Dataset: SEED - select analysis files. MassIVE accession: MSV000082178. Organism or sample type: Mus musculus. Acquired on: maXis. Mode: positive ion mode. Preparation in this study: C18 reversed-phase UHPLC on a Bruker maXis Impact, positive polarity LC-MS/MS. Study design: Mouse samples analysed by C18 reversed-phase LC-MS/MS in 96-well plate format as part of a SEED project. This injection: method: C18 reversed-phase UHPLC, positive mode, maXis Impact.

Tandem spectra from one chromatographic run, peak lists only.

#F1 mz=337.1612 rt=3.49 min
234.123,100
120.081,17
235.122,13
110.071,6
136.076,4
175.117,3
176.069,3
150.055,3
129.102,3
70.065,3
179.081,3
130.086,2
234.071,2
157.067,2
209.099,2
260.106,2
86.036,2
228.102,2
134.072,2
137.059,2
166.061,2
132.084,2
147.111,2
174.057,2

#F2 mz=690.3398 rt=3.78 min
213.122,100
329.116,16
214.127,14
424.189,8
347.125,8
326.208,6
311.107,5
442.197,5
248.095,5
478.223,4
283.111,4
301.121,4
460.211,4
116.070,3
281.097,3
136.072,3
636.301,3
319.131,3
348.132,3
70.067,3
349.135,2
211.140,2
284.120,2
215.131,2
522.229,2
365.139,2
244.094,2
394.175,2

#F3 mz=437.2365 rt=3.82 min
437.235,100
159.113,14
120.081,14
172.116,13
110.071,13
130.085,13
147.113,9
86.096,9
159.086,8
156.075,8
84.082,7
187.081,7
226.112,6
217.135,6
72.083,6
185.161,6
187.107,6
166.083,6
197.128,6
204.132,6
136.074,6
175.115,5
199.182,5
310.139,5
102.056,5
122.067,5

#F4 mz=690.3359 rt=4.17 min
213.122,100
329.117,17
214.124,15
347.123,10
424.193,9
442.201,8
311.102,8
301.123,6
394.181,6
326.207,5
478.221,5
120.079,5
136.075,4
460.212,4
319.131,4
283.108,4
281.097,4
330.121,3
70.067,3
248.091,3
636.301,3
230.081,3
443.199,3
203.082,3
690.344,3
212.071,3
197.130,2
104.052,2
348.128,2
133.058,2
200.141,2
86.099,2
326.180,2
159.093,2
312.104,2
201.124,2

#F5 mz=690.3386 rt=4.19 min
213.122,100
214.126,13
329.117,12
301.121,7
311.105,7
347.127,6
442.202,5
478.225,4
330.123,4
424.192,4
394.178,4
248.098,3
281.096,3
116.069,3
283.110,3
319.132,3
326.206,3
460.216,3
293.094,3
365.136,2
266.104,2
120.079,2
211.140,2

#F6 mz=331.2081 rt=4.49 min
331.208,100
329.193,10
95.085,6
255.112,5
145.060,4
119.086,4

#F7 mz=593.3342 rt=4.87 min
343.164,100
344.171,63
462.267,60
337.253,33
593.334,16
468.248,14
591.317,13
463.270,13
126.021,13
345.176,12
319.243,10
208.063,9
227.141,9
469.257,9
338.254,7
467.240,6
480.279,6
466.235,6
213.165,5
227.179,4
470.263,4
199.146,4
209.133,4
159.116,3
185.131,2
225.162,2
229.159,2
352.157,2
354.173,2

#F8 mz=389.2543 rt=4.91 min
389.252,100
387.239,14
353.247,11
155.085,6
145.098,5
109.103,5
197.128,5
354.249,5
280.217,4

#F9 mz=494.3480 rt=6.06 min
494.348,100
333.240,47
165.090,37
149.093,35
95.087,34
199.146,32
107.086,31
175.146,29
231.172,28
447.247,28
462.266,28
159.114,27
85.029,26
492.357,26

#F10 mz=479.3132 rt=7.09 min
479.312,100
308.294,15
306.283,7
477.292,5

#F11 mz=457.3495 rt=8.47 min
457.349,100
165.091,11
162.019,9
363.283,5

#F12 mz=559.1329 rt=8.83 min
559.133,100
223.062,28
357.067,22
301.063,17
299.059,13
287.008,10
358.069,10
225.060,9
224.065,9
286.007,8
227.037,8
281.049,8
285.007,8
356.068,7
225.041,7
300.061,6
355.073,6
73.048,6
91.056,6
226.063,6
302.061,5
226.042,5
